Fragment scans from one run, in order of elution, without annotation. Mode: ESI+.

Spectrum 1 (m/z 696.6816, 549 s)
[678.6702:100.0]; [581.5370:61.6]; [325.3105:16.8]; [310.3104:11.9]; [579.5342:10.6]; [328.3181:10.4]; [297.2777:9.5]; [679.4851:8.2]; [368.3911:7.9]; [580.5369:7.7]; [660.6412:7.6]; [679.3637:5.9]; [412.3795:5.5]; [694.4278:5.3]; [346.3295:4.9]; [660.7005:4.5]; [369.3575:4.2]; [440.4075:4.2]

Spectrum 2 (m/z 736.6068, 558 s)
[736.6157:100.0]; [701.5685:64.1]; [719.5872:55.1]; [449.2964:21.4]; [431.2789:18.2]; [179.0011:11.4]; [194.9960:9.0]; [519.4371:6.2]; [437.3602:5.8]; [718.6055:5.6]; [439.3769:5.1]; [629.2654:4.5]; [575.4966:4.0]; [465.2815:3.9]; [463.3707:3.9]; [611.2650:3.9]; [447.2707:3.8]; [547.4671:3.7]

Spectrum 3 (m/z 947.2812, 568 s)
[947.2834:100.0]; [59.0625:6.1]; [884.9769:6.1]; [826.8942:5.9]; [88.1114:1.5]; [637.5740:1.3]

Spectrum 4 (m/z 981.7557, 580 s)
[964.7263:100.0]; [981.7516:23.7]; [656.4933:8.1]; [291.2305:6.2]

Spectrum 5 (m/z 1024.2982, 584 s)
[1024.2980:100.0]; [184.0719:11.9]; [963.7971:5.7]; [59.0624:4.6]; [1005.9199:4.3]; [125.0000:2.5]; [1005.9710:1.7]; [963.9789:1.7]; [689.5674:1.4]; [964.1564:1.1]; [902.0461:1.1]; [902.1584:0.5]; [884.0059:0.5]

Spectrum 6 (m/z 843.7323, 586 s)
[843.7225:100.0]; [546.4591:13.2]; [548.4739:12.9]; [598.4899:12.9]; [826.6983:12.1]; [545.4558:7.4]; [547.4709:7.3]; [597.4860:4.8]; [572.4742:4.5]; [600.5042:3.2]; [571.4727:2.1]; [574.4896:1.7]; [599.5070:1.4]; [261.2219:1.1]; [573.4896:1.0]; [808.6880:0.9]; [544.4464:0.7]; [570.4567:0.6]

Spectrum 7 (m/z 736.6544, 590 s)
[719.5735:100.0]; [449.2881:55.3]; [701.5829:53.6]; [701.5630:36.7]; [431.2793:33.2]; [88.1134:29.7]; [194.9942:23.8]; [179.0031:23.1]; [719.5998:17.9]; [369.3425:14.3]; [431.2959:12.2]; [305.2458:7.4]; [184.0715:7.2]; [210.9864:6.2]; [683.5555:5.6]

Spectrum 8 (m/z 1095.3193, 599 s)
[1095.3160:100.0]; [1029.8608:11.0]; [999.7983:7.4]; [1029.8126:4.7]; [849.7007:3.4]; [59.0624:3.3]; [1059.9154:1.5]; [1041.8757:1.5]; [777.5424:1.3]; [657.3838:0.6]

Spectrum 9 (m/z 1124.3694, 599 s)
[88.1119:100.0]; [1064.6440:37.9]

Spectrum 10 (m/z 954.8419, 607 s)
[355.0696:100.0]; [371.1001:79.8]; [356.0711:51.7]; [357.0673:47.2]; [372.1024:41.1]; [373.0983:40.5]; [445.1202:40.0]; [429.0894:38.3]; [281.0509:31.7]; [937.7469:27.6]; [431.0864:26.6]; [341.0170:25.4]; [430.0886:25.3]; [447.1186:23.3]; [446.1205:22.6]; [342.0198:16.1]; [282.0519:14.1]; [266.9986:13.9]

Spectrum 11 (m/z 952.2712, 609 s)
[952.2726:100.0]; [371.1000:73.8]; [355.0713:71.8]; [429.0900:43.9]; [445.1192:43.0]; [341.0215:22.8]; [281.0505:20.8]; [503.0993:11.8]; [297.0825:11.2]; [266.9953:9.4]; [299.0585:8.9]; [503.1237:8.7]; [223.0625:8.6]; [519.1348:8.6]; [359.0160:7.1]; [147.0672:6.1]; [285.0068:5.3]; [415.0292:3.1]

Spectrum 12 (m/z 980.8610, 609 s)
[963.7246:100.0]; [655.4896:12.4]; [291.2294:7.9]

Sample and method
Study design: Plasma lipidomics of patients with metabolic syndrome across several clinic visits, compared with control subjects. Pooled plasma, experiment pools and lipid standards serve as quality controls.
Run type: pooled QC
Title: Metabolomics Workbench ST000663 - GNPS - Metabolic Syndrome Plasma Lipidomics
